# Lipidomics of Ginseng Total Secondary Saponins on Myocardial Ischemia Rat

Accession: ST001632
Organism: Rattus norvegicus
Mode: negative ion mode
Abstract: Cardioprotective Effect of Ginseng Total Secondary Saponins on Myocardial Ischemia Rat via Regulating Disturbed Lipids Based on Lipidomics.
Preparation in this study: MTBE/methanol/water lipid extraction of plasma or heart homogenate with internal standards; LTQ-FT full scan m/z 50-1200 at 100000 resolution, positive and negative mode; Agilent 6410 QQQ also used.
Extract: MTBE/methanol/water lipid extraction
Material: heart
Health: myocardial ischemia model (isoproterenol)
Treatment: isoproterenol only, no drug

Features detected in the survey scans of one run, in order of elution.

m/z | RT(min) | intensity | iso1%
762.507 | 11.56 | 3.6e3 | -
875.463 | 11.56 | 2.1e3 | -
873.471 | 11.56 | 1.8e3 | 67
867.564 | 11.56 | 1.7e3 | -
828.517 | 11.58 | 9.9e3 | -
845.506 | 11.58 | 7.8e3 | 60
767.487 | 11.58 | 6.7e3 | -
743.487 | 11.58 | 4.3e3 | -
602.378 | 11.58 | 3.5e3 | -
424.734 | 11.58 | 2.6e3 | -
1037.418 | 11.58 | 2.1e3 | -
885.557 | 11.58 | 9.5e2 | -
865.268 | 11.58 | 7.3e2 | -
593.406 | 11.60 | 1.0e4 | 41
947.504 | 11.60 | 5.4e3 | 53
768.495 | 11.62 | 6.1e3 | -
580.339 | 11.62 | 4.8e3 | -
861.490 | 11.62 | 4.4e3 | -
875.484 | 11.62 | 3.3e3 | -
935.506 | 11.62 | 3.1e3 | -
905.518 | 11.64 | 9.8e3 | 41
873.548 | 11.64 | 4.6e3 | -
904.573 | 11.64 | 2.0e3 | -
855.501 | 11.65 | 4.5e3 | 40
837.489 | 11.65 | 3.2e3 | -
831.488 | 11.67 | 2.5e3 | -
601.374 | 11.69 | 1.4e4 | -
571.365 | 11.69 | 1.2e4 | -
574.451 | 11.69 | 6.4e3 | -
627.408 | 11.69 | 5.6e3 | -
426.788 | 11.69 | 4.5e3 | -
600.390 | 11.69 | 3.6e3 | -
769.463 | 11.69 | 2.7e3 | -
788.524 | 11.71 | 4.6e3 | -
870.507 | 11.71 | 3.4e3 | -
861.505 | 11.71 | 2.3e3 | -
925.497 | 11.73 | 1.4e4 | 58
830.498 | 11.73 | 1.2e4 | -
529.371 | 11.73 | 9.3e3 | -
719.534 | 11.73 | 8.1e3 | -
665.428 | 11.73 | 6.8e3 | -
479.356 | 11.73 | 5.4e3 | -
939.727 | 11.73 | 3.9e3 | -
796.511 | 11.73 | 2.8e3 | -
826.536 | 11.73 | 2.3e3 | -
915.517 | 11.74 | 8.8e3 | -
1023.458 | 11.74 | 8.7e3 | -
717.471 | 11.74 | 8.3e3 | -
949.671 | 11.74 | 7.3e3 | 66
428.759 | 11.74 | 5.5e3 | -
914.729 | 11.74 | 5.0e3 | -
863.704 | 11.74 | 2.9e3 | 131
863.803 | 11.74 | 2.5e3 | 102
740.457 | 11.74 | 2.1e3 | -
433.243 | 11.74 | 1.8e3 | -
806.498 | 11.76 | 1.5e4 | -
831.502 | 11.76 | 1.1e4 | -
864.458 | 11.76 | 1.1e4 | -
432.755 | 11.76 | 1.1e4 | 30
901.440 | 11.76 | 1.0e4 | -
861.468 | 11.76 | 1.0e4 | 48
837.469 | 11.76 | 9.6e3 | -
903.456 | 11.76 | 8.7e3 | -
524.278 | 11.76 | 6.5e3 | -
946.491 | 11.76 | 6.1e3 | -
442.732 | 11.76 | 5.9e3 | -
714.508 | 11.76 | 5.8e3 | -
500.278 | 11.76 | 5.7e3 | -
443.740 | 11.76 | 4.6e3 | -
863.689 | 11.76 | 4.3e3 | 88
969.428 | 11.76 | 4.2e3 | -
806.533 | 11.76 | 4.2e3 | -
951.537 | 11.76 | 3.9e3 | -
863.722 | 11.76 | 3.7e3 | 76
864.622 | 11.76 | 3.0e3 | 115
864.676 | 11.76 | 2.5e3 | 88
864.910 | 11.76 | 2.3e3 | 141
865.164 | 11.76 | 2.2e3 | 126
913.500 | 11.77 | 1.3e4 | 60
782.519 | 11.77 | 1.1e4 | -
915.705 | 11.77 | 9.8e3 | -
767.487 | 11.77 | 7.4e3 | -
553.337 | 11.77 | 6.5e3 | -
557.383 | 11.77 | 6.4e3 | -
545.346 | 11.77 | 6.1e3 | -
850.550 | 11.77 | 5.4e3 | -
942.641 | 11.77 | 4.7e3 | -
865.825 | 11.77 | 3.4e3 | -
770.555 | 11.77 | 2.2e3 | -
864.234 | 11.77 | 1.8e3 | -
440.759 | 11.79 | 1.5e4 | 49
913.726 | 11.79 | 1.2e4 | -
529.351 | 11.79 | 7.4e3 | -
549.357 | 11.79 | 6.9e3 | -
912.729 | 11.79 | 4.8e3 | -
826.514 | 11.79 | 3.5e3 | -
864.973 | 11.79 | 2.6e3 | 104
901.499 | 11.81 | 1.0e4 | -
949.504 | 11.81 | 9.1e3 | -
519.372 | 11.81 | 6.3e3 | -
